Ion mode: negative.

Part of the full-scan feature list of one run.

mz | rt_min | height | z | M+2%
557.013 | 3.93 | 1.0e2 | - | -
953.115 | 3.93 | 8.5e1 | - | -
476.041 | 3.93 | 7.3e1 | - | -
1000.188 | 3.93 | 7.0e1 | 1 | -
493.055 | 3.94 | 3.2e2 | 1 | -
993.090 | 3.94 | 5.9e1 | - | -
481.055 | 3.95 | 4.1e2 | 1 | -
506.114 | 3.95 | 3.7e2 | - | -
389.120 | 3.97 | 2.0e2 | - | -
551.171 | 3.97 | 1.3e2 | 1 | 12
916.086 | 3.97 | 5.7e1 | - | -
483.058 | 3.97 | 6.0e1 | - | -
386.111 | 3.98 | 8.0e2 | 1 | -
223.057 | 3.98 | 6.6e2 | 1 | -
824.139 | 3.98 | 4.5e2 | 1 | -
247.059 | 3.98 | 3.3e2 | - | -
190.026 | 3.98 | 1.5e2 | - | -
771.221 | 3.98 | 9.2e1 | - | -
769.214 | 3.98 | 6.7e1 | - | -
455.074 | 3.98 | 6.5e1 | - | -
439.027 | 3.98 | 6.4e1 | - | -
755.191 | 3.99 | 2.5e3 | 1 | 11
205.046 | 3.99 | 7.3e2 | - | -
247.060 | 3.99 | 3.1e2 | - | -
609.138 | 3.99 | 2.1e2 | - | -
206.052 | 3.99 | 1.3e2 | - | -
265.070 | 3.99 | 1.1e2 | - | -
1067.345 | 3.99 | 8.9e1 | - | -
853.158 | 3.99 | 8.0e1 | - | -
427.091 | 3.99 | 6.0e1 | - | -
519.182 | 4.00 | 4.2e2 | 1 | 7
681.230 | 4.00 | 3.9e2 | - | -
357.130 | 4.00 | 1.1e2 | - | -
164.048 | 4.00 | 8.8e1 | - | -
191.032 | 4.00 | 5.5e1 | - | -
667.174 | 4.01 | 7.7e1 | - | -
433.203 | 4.03 | 4.3e2 | - | -
431.187 | 4.03 | 3.3e2 | 1 | -
532.113 | 4.03 | 7.2e1 | - | -
389.123 | 4.03 | 1.6e2 | - | -
193.048 | 4.03 | 7.8e1 | - | -
486.112 | 4.03 | 6.8e1 | - | -
975.366 | 4.04 | 9.3e1 | - | -
492.098 | 4.04 | 6.1e1 | - | -
369.076 | 4.05 | 7.8e2 | 1 | -
785.201 | 4.07 | 9.0e1 | - | -
460.124 | 4.07 | 7.7e1 | - | -
474.101 | 4.10 | 1.1e2 | - | -
474.112 | 4.11 | 9.2e1 | - | -
433.201 | 4.11 | 5.6e1 | - | -
533.158 | 4.13 | 1.2e2 | 1 | -
648.154 | 4.15 | 1.9e2 | 2 | -
1341.326 | 4.16 | 1.7e2 | 1 | -
369.078 | 4.18 | 4.7e2 | 1 | -
460.127 | 4.18 | 2.9e2 | 1 | 11
402.086 | 4.19 | 1.9e2 | 1 | -
563.097 | 4.19 | 7.6e1 | - | -
513.203 | 4.20 | 2.2e2 | - | -
533.158 | 4.20 | 1.3e2 | - | -
551.173 | 4.21 | 7.1e1 | - | -
438.176 | 4.22 | 9.6e1 | - | -
389.122 | 4.26 | 8.7e1 | - | -
593.141 | 4.27 | 1.1e3 | 1 | 9
402.080 | 4.28 | 1.4e3 | - | -
322.091 | 4.28 | 2.6e2 | 1 | -
404.085 | 4.28 | 2.2e2 | - | -
697.131 | 4.28 | 6.0e1 | - | -
403.090 | 4.29 | 2.9e2 | - | -
420.033 | 4.30 | 1.4e2 | 1 | -
235.117 | 4.30 | 1.3e2 | - | -
623.157 | 4.34 | 7.1e1 | - | -
436.067 | 4.35 | 2.2e2 | - | -
753.218 | 4.37 | 2.1e2 | 1 | -
478.079 | 4.38 | 1.0e2 | - | -
494.078 | 4.39 | 1.3e2 | - | -
475.166 | 4.40 | 9.2e1 | - | -
385.179 | 4.41 | 8.6e1 | - | -
402.083 | 4.41 | 5.7e2 | 1 | 14
521.194 | 4.44 | 5.5e1 | - | -
797.312 | 4.47 | 1.7e2 | 1 | -
814.312 | 4.47 | 8.2e1 | - | -
480.060 | 4.52 | 4.6e2 | 1 | 11
446.037 | 4.52 | 1.3e3 | - | -
478.057 | 4.52 | 1.1e3 | - | -
447.045 | 4.52 | 9.1e2 | - | -
479.056 | 4.52 | 8.5e2 | - | -
575.974 | 4.52 | 1.6e2 | 1 | -
509.046 | 4.52 | 1.1e2 | - | -
979.057 | 4.52 | 9.5e1 | - | -
1008.039 | 4.52 | 7.1e1 | - | -
449.072 | 4.53 | 1.1e3 | - | -
450.065 | 4.53 | 9.9e2 | 1 | 9
547.990 | 4.53 | 7.1e1 | - | -
950.095 | 4.53 | 6.1e1 | - | -
464.065 | 4.54 | 8.7e2 | 1 | 19
546.994 | 4.54 | 1.4e2 | - | -
431.186 | 4.57 | 2.7e2 | - | -
753.212 | 4.59 | 6.5e1 | - | -
677.073 | 4.61 | 1.0e2 | - | -
577.144 | 4.62 | 2.3e3 | 1 | 8
676.065 | 4.62 | 1.4e2 | - | -
959.376 | 4.63 | 8.7e1 | - | -
565.187 | 4.67 | 2.0e2 | 1 | -
521.195 | 4.69 | 1.8e2 | 1 | -
329.138 | 4.69 | 1.5e2 | - | -
454.019 | 4.74 | 5.9e1 | - | -
717.274 | 4.77 | 5.5e1 | - | -
353.107 | 4.79 | 6.2e1 | - | -
341.117 | 4.80 | 3.1e2 | 1 | -
389.119 | 4.80 | 1.0e2 | - | -
533.161 | 4.80 | 9.8e1 | - | -
753.211 | 4.84 | 5.3e1 | 1 | -
965.317 | 4.85 | 5.2e1 | - | -
455.998 | 4.89 | 9.6e1 | - | -
421.995 | 4.89 | 6.7e1 | - | -
389.119 | 4.89 | 6.2e1 | - | -
703.101 | 4.90 | 5.8e2 | 1 | -
165.050 | 4.90 | 1.4e2 | - | -
239.055 | 4.90 | 8.6e1 | - | -
801.097 | 4.90 | 6.5e1 | - | -
394.998 | 4.90 | 5.8e1 | - | -
741.059 | 4.90 | 5.4e1 | - | -
732.051 | 4.90 | 2.0e3 | 1 | 20
339.068 | 4.90 | 1.2e3 | 1 | -
224.061 | 4.90 | 7.7e2 | - | -
179.067 | 4.90 | 3.9e2 | 1 | -
701.116 | 4.90 | 2.7e2 | - | -
149.022 | 4.90 | 1.7e2 | - | -
1073.142 | 4.90 | 1.2e2 | 1 | -
649.171 | 4.90 | 1.2e2 | - | -
223.509 | 4.90 | 1.1e2 | - | -
807.303 | 4.90 | 8.8e1 | 1 | -
677.124 | 4.91 | 2.5e3 | 1 | 26
223.038 | 4.91 | 2.3e3 | - | -
164.040 | 4.91 | 8.6e2 | - | -
208.034 | 4.91 | 4.4e2 | - | -
438.991 | 4.91 | 3.9e2 | 1 | -
730.045 | 4.91 | 3.4e2 | - | -
222.052 | 4.91 | 2.1e2 | - | -
517.131 | 4.91 | 1.8e2 | - | -
225.062 | 4.91 | 1.5e2 | - | -
717.093 | 4.91 | 1.0e2 | - | -
445.111 | 4.91 | 1.0e2 | - | -
163.038 | 4.91 | 9.2e1 | - | -
178.061 | 4.91 | 7.7e1 | - | -
1071.123 | 4.91 | 7.5e1 | 1 | -
166.059 | 4.91 | 7.5e1 | - | -
207.029 | 4.91 | 6.2e1 | - | -
800.102 | 4.91 | 5.8e1 | - | -
427.096 | 4.92 | 4.6e2 | 1 | -
731.050 | 4.92 | 2.8e2 | - | -
401.120 | 4.92 | 1.6e2 | 1 | -
702.111 | 4.92 | 1.1e2 | - | -
665.128 | 4.92 | 8.5e1 | - | -
728.062 | 4.92 | 8.5e1 | 1 | -
695.135 | 4.92 | 7.3e1 | - | -
681.132 | 4.92 | 6.1e1 | - | -
743.100 | 4.92 | 5.8e1 | - | -
748.045 | 4.92 | 5.7e1 | - | -
562.117 | 4.92 | 5.4e1 | - | -
1041.182 | 4.92 | 5.2e1 | - | -
711.139 | 4.93 | 9.1e1 | 1 | -
467.161 | 4.94 | 7.1e1 | - | -
351.151 | 4.96 | 5.9e1 | - | -
492.059 | 4.96 | 4.5e2 | 1 | 22
533.165 | 4.97 | 8.5e1 | - | -
478.082 | 4.97 | 6.7e1 | - | -
702.104 | 4.98 | 8.9e1 | - | -
420.983 | 4.98 | 7.1e1 | - | -
421.988 | 4.98 | 6.3e1 | - | -
463.934 | 4.98 | 5.9e1 | 1 | -
223.047 | 4.99 | 1.4e3 | - | -
133.011 | 4.99 | 8.8e2 | 1 | -
115.000 | 4.99 | 3.6e2 | - | -
819.217 | 4.99 | 7.3e1 | - | -
526.000 | 4.99 | 7.1e1 | - | -
717.069 | 4.99 | 7.1e1 | - | -
718.052 | 4.99 | 5.4e1 | - | -
737.053 | 4.99 | 5.3e1 | - | -
428.095 | 5.00 | 7.9e1 | - | -
445.107 | 5.00 | 7.1e1 | - | -
561.124 | 5.01 | 7.4e1 | - | -
494.071 | 5.03 | 1.1e3 | 1 | 14
137.008 | 5.06 | 5.4e1 | - | -
519.182 | 5.07 | 8.6e1 | - | -
357.133 | 5.07 | 1.6e2 | - | -
416.099 | 5.12 | 6.4e2 | - | -
417.110 | 5.12 | 1.4e2 | - | -
418.107 | 5.12 | 8.2e1 | - | -
678.142 | 5.13 | 8.2e1 | - | -
450.085 | 5.18 | 2.0e2 | - | -
561.004 | 5.27 | 3.3e2 | 1 | 23
480.083 | 5.27 | 2.5e2 | - | -
416.101 | 5.27 | 1.1e2 | 1 | 17
970.238 | 5.27 | 1.1e2 | 1 | 50
983.096 | 5.27 | 6.6e1 | - | -
462.044 | 5.28 | 4.8e3 | - | -
464.069 | 5.28 | 3.2e3 | - | -
462.732 | 5.28 | 6.7e2 | - | -
925.184 | 5.28 | 5.3e2 | 1 | 38
465.093 | 5.28 | 4.9e2 | - | -
978.095 | 5.28 | 3.8e2 | 1 | 45
462.595 | 5.28 | 3.4e2 | - | -
542.045 | 5.28 | 2.6e2 | - | -
926.182 | 5.28 | 2.2e2 | 1 | -
947.167 | 5.28 | 1.7e2 | 1 | 89
1444.197 | 5.28 | 9.5e1 | 1 | -
1441.194 | 5.28 | 8.8e1 | 1 | -
543.055 | 5.28 | 7.2e1 | - | -
544.041 | 5.28 | 6.6e1 | - | -
963.138 | 5.29 | 8.2e1 | - | -
845.221 | 5.29 | 7.1e1 | - | -
1140.219 | 5.29 | 6.0e1 | - | -
466.090 | 5.29 | 1.6e2 | - | -
533.014 | 5.31 | 5.8e1 | - | -
478.080 | 5.32 | 1.2e3 | 1 | -
515.000 | 5.32 | 6.3e1 | - | -
821.317 | 5.34 | 1.9e2 | 1 | 23
777.326 | 5.35 | 5.7e1 | - | -
591.162 | 5.44 | 1.2e3 | 1 | 9
736.089 | 5.44 | 6.2e1 | - | -
691.093 | 5.44 | 5.2e1 | - | -
691.081 | 5.45 | 5.2e1 | - | -
116.927 | 5.55 | 5.7e1 | - | -
137.008 | 5.68 | 5.4e1 | - | -
508.095 | 5.72 | 1.8e2 | 1 | -
492.101 | 5.72 | 1.3e2 | 1 | 19
543.164 | 5.72 | 5.8e1 | - | -
492.094 | 5.72 | 1.5e2 | - | -
591.162 | 5.75 | 1.2e3 | 1 | 10
736.083 | 5.75 | 1.1e2 | 1 | -
807.303 | 5.76 | 1.3e2 | 1 | -
736.091 | 5.76 | 9.8e1 | 1 | -
367.101 | 5.76 | 5.9e1 | - | -
464.101 | 5.85 | 2.9e2 | 1 | 15
430.113 | 5.93 | 7.8e1 | - | -
519.314 | 5.93 | 7.4e1 | - | -
529.017 | 5.96 | 7.4e1 | - | -
480.099 | 5.97 | 2.5e2 | - | -
430.119 | 5.97 | 8.8e1 | - | -
1011.132 | 5.98 | 8.1e1 | - | -
476.054 | 5.99 | 5.1e3 | - | -
478.089 | 5.99 | 4.0e3 | - | -
476.759 | 5.99 | 1.5e3 | - | -
953.214 | 5.99 | 9.5e2 | 1 | 39
476.616 | 5.99 | 7.0e2 | - | -
873.257 | 5.99 | 1.3e2 | 1 | -
558.058 | 5.99 | 9.8e1 | - | -
969.218 | 5.99 | 9.3e1 | - | -
547.033 | 5.99 | 8.0e1 | - | -
991.182 | 5.99 | 7.8e1 | 1 | 68
477.082 | 6.00 | 3.9e3 | - | -
1006.126 | 6.00 | 5.6e2 | 1 | 37
479.109 | 6.00 | 4.5e2 | - | -
556.062 | 6.00 | 4.0e2 | - | -
977.184 | 6.00 | 2.2e2 | 1 | 28
975.196 | 6.00 | 2.2e2 | - | -
998.275 | 6.00 | 1.7e2 | 1 | 39
1483.247 | 6.00 | 1.5e2 | 1 | 102
248.847 | 6.00 | 6.8e1 | - | -
1022.114 | 6.00 | 5.8e1 | - | -
976.193 | 6.02 | 8.3e1 | - | -
575.021 | 6.03 | 3.7e2 | 1 | -
578.019 | 6.03 | 5.2e1 | - | -
529.022 | 6.04 | 7.4e1 | - | -
546.068 | 6.05 | 6.4e1 | - | -
430.115 | 6.06 | 8.8e1 | - | -
492.094 | 6.07 | 1.5e3 | 1 | 18
591.168 | 6.08 | 1.6e2 | 1 | -
591.167 | 6.17 | 1.4e2 | - | -
519.310 | 6.28 | 9.5e1 | - | -
137.008 | 6.39 | 5.4e1 | - | -
444.131 | 6.69 | 7.1e1 | - | -
444.132 | 6.80 | 1.4e2 | - | -
116.927 | 7.28 | 1.0e2 | - | -
562.091 | 7.99 | 5.7e1 | - | -
563.097 | 8.01 | 5.4e1 | - | -
530.082 | 8.96 | 3.1e2 | 1 | -
510.030 | 8.96 | 5.8e1 | - | -
236.105 | 9.10 | 6.2e1 | 1 | -
530.086 | 9.23 | 1.2e2 | - | -
265.148 | 11.49 | 5.9e1 | - | -
485.283 | 12.92 | 6.7e1 | - | -
485.276 | 13.03 | 6.8e1 | - | -
485.282 | 13.12 | 7.6e1 | - | -
485.277 | 13.28 | 7.8e1 | - | -
134.894 | 14.71 | 6.0e1 | - | -
325.182 | 14.97 | 5.6e1 | - | -
199.850 | 15.06 | 6.7e1 | - | -
134.893 | 15.10 | 9.8e1 | - | -
405.260 | 15.17 | 9.6e1 | - | -
116.923 | 15.30 | 3.8e2 | - | -
199.851 | 15.30 | 9.8e1 | - | -
325.180 | 15.31 | 5.2e1 | - | -
216.849 | 15.33 | 5.7e1 | - | -
117.925 | 15.39 | 8.2e1 | - | -
355.153 | 15.83 | 5.4e1 | - | -
355.159 | 15.85 | 5.4e1 | - | -
467.309 | 15.95 | 1.6e2 | - | -
405.263 | 15.96 | 1.6e2 | - | -
199.849 | 15.96 | 9.3e1 | - | -
468.318 | 15.97 | 6.4e1 | - | -
117.924 | 16.02 | 7.9e1 | - | -
405.262 | 16.09 | 1.6e2 | - | -
200.857 | 16.14 | 1.0e2 | - | -
199.849 | 16.22 | 8.4e1 | - | -
685.482 | 16.30 | 5.9e1 | - | -
741.419 | 16.31 | 5.4e1 | - | -
683.495 | 16.32 | 2.0e2 | 1 | -
199.846 | 16.38 | 7.8e1 | - | -
200.855 | 16.39 | 1.1e2 | - | -
572.424 | 16.42 | 2.5e2 | - | -
495.306 | 16.45 | 2.2e2 | 1 | -
423.321 | 16.45 | 6.7e1 | 1 | -
197.810 | 16.52 | 5.3e1 | - | -
523.337 | 16.55 | 7.7e1 | 1 | -
451.314 | 16.59 | 7.5e2 | 1 | 8
467.340 | 16.62 | 6.3e1 | - | -
713.474 | 16.66 | 5.8e1 | - | -
437.335 | 16.91 | 5.0e2 | 1 | -
199.845 | 16.99 | 6.0e1 | - | -
100.930 | 17.03 | 2.7e2 | - | -
495.338 | 17.04 | 1.2e2 | 1 | -
115.915 | 17.05 | 4.7e2 | - | -
465.327 | 17.06 | 1.5e3 | 1 | 8
113.925 | 17.06 | 5.7e1 | - | -
200.855 | 17.08 | 1.3e2 | - | -
234.817 | 17.08 | 8.5e1 | 1 | 37
218.824 | 17.08 | 6.9e1 | - | -
479.312 | 17.09 | 1.8e2 | 1 | -
101.931 | 17.11 | 6.0e1 | - | -
144.924 | 17.12 | 6.2e1 | - | -
406.267 | 17.12 | 5.7e1 | - | -
199.849 | 17.14 | 1.1e2 | - | -
481.326 | 17.16 | 4.1e2 | 1 | -
199.851 | 17.17 | 8.0e1 | - | -
406.263 | 17.18 | 5.3e1 | - | -
234.818 | 17.19 | 8.5e1 | - | -
451.350 | 17.20 | 6.7e2 | 1 | 7
200.855 | 17.21 | 1.3e2 | - | -
670.517 | 17.26 | 8.5e1 | - | -
479.344 | 17.27 | 1.2e2 | - | -
669.514 | 17.28 | 1.7e2 | - | -
144.922 | 17.36 | 6.0e1 | - | -
699.493 | 17.36 | 5.9e1 | - | -
406.270 | 17.36 | 5.9e1 | - | -
234.820 | 17.41 | 7.5e1 | - | -
200.855 | 17.44 | 1.2e2 | - | -
467.314 | 17.46 | 7.3e1 | 1 | -
481.325 | 17.47 | 5.2e1 | - | -
134.891 | 17.49 | 3.1e2 | - | -
218.820 | 17.50 | 5.2e1 | - | -
465.357 | 17.55 | 1.3e2 | 1 | -
234.816 | 17.55 | 6.5e1 | - | -
135.893 | 17.55 | 5.5e1 | - | -
136.891 | 17.56 | 1.3e2 | 1 | -
669.482 | 17.61 | 1.3e2 | 1 | 20
125.900 | 17.61 | 6.0e1 | - | -
134.862 | 17.61 | 5.7e1 | - | -
132.868 | 17.61 | 6.7e1 | - | -
223.801 | 17.61 | 5.7e1 | - | -
114.933 | 17.61 | 5.6e1 | - | -
405.263 | 17.63 | 2.8e2 | 1 | 10
144.921 | 17.71 | 6.7e1 | - | -
697.475 | 17.72 | 2.4e2 | 1 | -
136.889 | 17.78 | 1.1e2 | - | -
199.851 | 17.79 | 5.9e1 | - | -
170.831 | 17.82 | 5.0e2 | - | -
112.984 | 17.82 | 1.7e2 | - | -
180.859 | 17.83 | 9.0e2 | - | -
182.858 | 17.83 | 6.8e2 | - | -
184.856 | 17.83 | 2.9e2 | - | -
114.938 | 17.83 | 2.4e2 | - | -
324.759 | 17.83 | 2.2e2 | - | -
157.930 | 17.83 | 9.9e1 | - | -
145.931 | 17.83 | 8.9e1 | - | -
172.828 | 17.83 | 6.0e2 | - | -
168.834 | 17.83 | 5.1e2 | - | -
174.827 | 17.83 | 3.4e2 | - | -
461.782 | 17.83 | 5.3e1 | - | -
125.872 | 17.86 | 1.8e2 | - | -
116.925 | 17.87 | 2.5e2 | 1 | -
164.833 | 17.88 | 4.6e2 | - | -
201.801 | 17.88 | 2.9e2 | - | -
134.892 | 17.88 | 2.5e2 | - | -
241.793 | 17.88 | 1.6e2 | 1 | -
166.834 | 17.88 | 8.4e1 | - | -
198.811 | 17.88 | 7.6e1 | - | -
163.842 | 17.88 | 5.6e1 | - | -
269.736 | 17.89 | 7.4e1 | - | -
314.730 | 17.89 | 6.7e1 | - | -
161.846 | 17.89 | 5.4e1 | - | -
128.879 | 17.90 | 6.1e1 | - | -
126.880 | 17.91 | 8.7e1 | - | -
127.870 | 17.92 | 1.1e2 | - | -
207.833 | 17.94 | 5.8e1 | - | -
253.835 | 17.94 | 5.8e1 | - | -
180.898 | 17.94 | 8.2e1 | - | -
136.908 | 17.95 | 7.3e1 | - | -
297.825 | 17.96 | 6.3e1 | - | -
